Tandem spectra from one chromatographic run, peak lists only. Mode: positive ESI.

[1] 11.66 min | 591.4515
90.9724:36 135.0526:34 193.0779:41 200.9521:79 201.9633:43 226.9460:82 267.1238:35 270.9758:32 296.2298:36 362.9225:34 388.8553:46 403.1836:46 435.7737:42 573.5154:36 588.5610:34 589.3957:100 589.4447:53 589.5520:47

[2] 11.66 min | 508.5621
90.9800:66 104.1082:91 142.9329:36 162.9438:66 226.9482:65 270.3177:40 342.2077:100 343.2577:81 371.1539:61 383.8911:39 399.8100:60 405.2723:49 433.2556:64 464.1818:42 502.5380:34 505.4334:39 506.0150:42 506.3149:40

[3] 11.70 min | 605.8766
129.9862:43 148.0535:23 158.9677:24 159.9680:18 174.9450:21 200.9512:100 226.9497:68 251.0078:18 265.9636:44 266.9652:18 273.1760:20 318.2387:30 336.9297:37 350.2741:16 362.2225:18 362.9312:21 472.3700:17 603.5401:29

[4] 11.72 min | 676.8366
158.9638:31 197.9787:17 200.9543:31 202.9674:20 226.9493:45 248.1276:20 265.9614:57 310.9282:17 336.9273:100 401.9429:21 404.9114:69 430.9191:17 432.3538:18 469.9347:18 472.9021:28 537.8987:24 651.8640:19 674.5416:24

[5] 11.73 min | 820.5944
90.9783:39 136.0515:36 158.9675:49 200.9496:37 226.9514:100 242.9230:39 265.9558:43 294.9336:69 463.3169:33 469.9244:47 482.2260:41 482.9430:47 486.5623:33 558.3994:34 565.2772:43 592.4817:53 592.5132:40 708.2576:35

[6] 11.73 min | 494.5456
139.8474:21 158.9584:49 197.1815:42 211.0925:37 216.9092:38 226.9462:100 235.1662:47 241.1057:29 330.1923:48 357.1494:37 380.7981:21 391.2773:31 435.2678:44 491.3591:16 492.2948:28

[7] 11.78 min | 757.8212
123.9408:16 158.9557:19 197.9796:17 226.9509:100 294.9418:58 295.9495:18 363.9188:17 420.8887:25 460.3765:16 471.9435:24 488.8720:54 567.9069:17 580.9014:18 608.9028:20 623.4513:29 702.8629:16 755.4734:30 755.5690:20

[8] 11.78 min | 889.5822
158.9652:18 197.9768:20 226.9542:23 294.9335:20 338.0257:17 362.9230:16 397.2817:18 430.9166:17 472.8890:22 480.9006:18 566.9026:20 619.4971:17 685.5547:17 741.8689:17 813.4434:17 820.6290:100 821.6281:65 844.6721:18

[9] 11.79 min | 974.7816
158.9619:14 226.9514:72 283.0260:12 294.9458:12 362.9261:46 430.9134:100 431.9155:12 498.9042:36 566.8922:58 574.8383:12 634.8732:48 702.8857:16 703.8725:15 839.4920:43 840.5047:23 906.8354:11 908.4590:15 972.6216:13

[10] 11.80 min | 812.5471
134.0986:6 135.1054:6 136.1134:5 149.1379:3 150.1278:100 151.1314:13 158.9646:5 226.9503:14 265.9606:6 336.9330:6 362.9228:3 404.9143:8 430.9170:4 469.9195:4 472.9069:4 498.9082:5 540.8802:3 634.8758:4

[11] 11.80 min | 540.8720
107.9673:17 129.9866:16 130.0060:15 134.9975:16 158.9617:14 198.9519:19 200.9536:100 226.9505:35 235.1269:15 240.0072:16 265.9610:51 269.0701:14 269.9359:15 281.1375:14 305.1688:15 336.9228:27 410.8295:17 538.2504:15

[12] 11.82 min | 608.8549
129.9877:32 158.9597:22 165.1289:15 200.9520:100 201.9537:47 226.9520:27 226.9897:14 227.9563:16 243.9413:16 265.9599:19 270.9787:14 283.2640:14 294.9360:15 336.9307:47 341.2599:14 362.9164:22 401.3345:19 405.9393:21

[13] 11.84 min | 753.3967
200.9576:6 226.9481:7 277.9582:5 284.9125:5 284.9898:6 294.9325:5 336.9263:5 401.9496:5 430.9236:13 479.1013:5 570.5364:5 595.8778:5 626.8569:5 647.4122:5 685.4412:100 686.4421:57 687.4459:5 709.3896:14

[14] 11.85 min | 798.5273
121.0864:17 133.0791:8 136.1127:100 137.1137:17 158.9662:15 213.2189:8 226.9502:17 227.9542:7 297.0142:8 313.2722:7 336.9482:7 362.9321:8 391.8946:7 430.9200:8 432.0302:7 540.4747:8 685.4468:18 737.5454:8

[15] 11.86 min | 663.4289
158.9639:12 216.9280:12 220.1436:13 226.9498:12 227.9450:15 242.9267:12 362.9214:13 439.1998:20 495.2621:67 496.2617:42 497.2712:20 551.3308:76 552.3358:30 553.3478:25 607.3939:100 608.3920:16 609.3797:12 661.4651:13

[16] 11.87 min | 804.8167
135.0004:16 158.9626:27 162.0495:17 176.9838:17 226.9529:100 242.9213:17 294.9447:19 362.9229:47 430.9211:24 435.3200:19 435.3823:18 498.9104:20 598.8596:16 634.8754:17 635.4501:17 663.4600:16 702.8420:19 702.8746:17

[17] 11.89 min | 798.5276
136.1120:100 137.1146:10 158.9658:27 184.0799:10 188.9285:10 198.9719:10 223.0405:10 226.9524:59 265.9587:10 387.2460:12 430.9260:22 472.8989:10 499.2179:11 518.5079:9 540.8956:13 605.9150:12 662.4593:10 686.4413:13

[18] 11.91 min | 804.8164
158.9664:34 193.0844:16 226.9505:100 227.9505:16 243.9237:20 268.9564:15 362.9290:27 375.9373:14 430.9144:41 465.8881:22 498.8999:21 542.8832:16 566.8911:24 635.0024:15 733.9164:15 737.5170:15 772.8943:19 801.7554:15

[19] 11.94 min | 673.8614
109.0271:12 129.9849:27 135.0190:16 158.9652:13 197.9742:12 200.9537:100 226.9494:70 243.9483:13 265.9599:35 266.9633:11 312.3002:14 336.9248:32 340.1995:13 353.0936:12 404.9133:13 461.2786:12 472.9261:13 671.5862:16

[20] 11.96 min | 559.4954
129.9865:18 134.9962:20 149.1390:18 150.9356:20 158.9639:16 216.9219:21 218.9246:36 226.9505:100 230.9452:18 276.9341:17 298.9150:16 299.9231:18 352.9075:20 353.2665:27 358.1611:17 362.9301:15 502.4540:22 539.4460:17

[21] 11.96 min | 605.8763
129.9902:15 174.9357:19 200.9543:100 216.9374:17 221.9729:13 226.9517:30 235.1469:17 242.9189:17 265.1137:17 265.9630:63 266.9249:13 294.9429:20 336.9306:24 362.9215:14 366.9258:14 422.8920:14 455.3235:15 513.4700:17

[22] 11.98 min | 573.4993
90.9730:30 106.9526:29 158.9682:30 163.0769:21 164.9195:29 174.9350:21 205.0836:51 226.9500:100 234.9932:33 299.0676:29 375.9335:21 417.3343:27 430.9084:24 438.2058:25 461.3631:26 529.2903:26 570.3204:29 571.5018:52

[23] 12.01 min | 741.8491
129.9893:38 158.9693:20 181.0827:17 198.9759:18 200.9522:76 226.9484:100 265.9604:83 268.9606:19 294.9408:17 336.9223:28 362.9196:43 404.9134:62 435.8762:17 457.3623:16 485.2823:18 514.9117:19 638.8343:20 693.2975:19

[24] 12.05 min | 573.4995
106.9516:40 152.0782:38 158.9634:35 200.9483:34 226.9528:55 233.8222:25 234.9953:31 303.2003:26 331.0209:23 349.9869:25 403.2482:28 430.9190:28 484.9832:32 529.3294:28 531.3689:31 568.5419:25 571.5075:100 571.5640:29

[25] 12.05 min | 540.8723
129.9907:17 130.9925:23 135.0013:18 158.9632:22 197.9647:16 200.9525:100 226.9479:14 227.9497:20 240.0561:14 265.9578:16 266.9844:18 267.9641:12 283.1763:13 286.1142:16 466.3547:13 525.2302:13 538.5866:13 539.2750:21

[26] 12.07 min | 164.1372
91.0526:7 93.0709:3 107.0698:5 116.0456:6 119.0730:8 120.0821:30 121.0869:17 134.0975:76 135.1047:100 136.1087:18 136.1285:4 136.9331:5 137.1008:6 138.0930:6 146.0889:6 148.1134:16 149.1204:29 162.1302:12

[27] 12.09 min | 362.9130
90.9778:19 148.1120:10 158.9660:100 159.0409:8 190.1204:10 226.9550:37 230.0610:20 232.0597:11 233.0478:11 240.0700:11 240.9490:6 242.0519:11 243.0574:13 250.1264:5 297.2462:7 344.2411:10 352.0390:11 361.2885:10

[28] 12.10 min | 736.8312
158.9654:11 206.1120:14 226.9511:100 227.9566:11 294.9402:20 362.9270:18 425.1604:14 430.9135:35 430.9718:13 462.8604:11 465.2269:14 498.9029:21 566.8958:27 601.6169:11 634.8591:16 667.4427:12 692.8530:13 702.8701:18

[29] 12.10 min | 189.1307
105.0572:14 115.0531:17 119.0709:15 132.0840:17 134.0965:100 135.0996:19 144.0805:9 149.1193:74 150.1218:18 159.0892:18 160.1169:14 161.1157:14 171.0948:13 173.1077:11 174.1278:18 175.1324:14 189.1338:18

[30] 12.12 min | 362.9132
90.9784:22 132.9887:9 137.1169:17 158.9626:100 225.0239:9 226.9501:35 230.0593:29 232.0574:13 241.0473:10 242.0539:15 307.1642:12 346.2076:10

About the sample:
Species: Acropora yongei
MS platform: maXis
Material: coral tissue extract
Extract: 70% methanol
Method: C18 UPLC, positive ESI, maXis Q-TOF
Title: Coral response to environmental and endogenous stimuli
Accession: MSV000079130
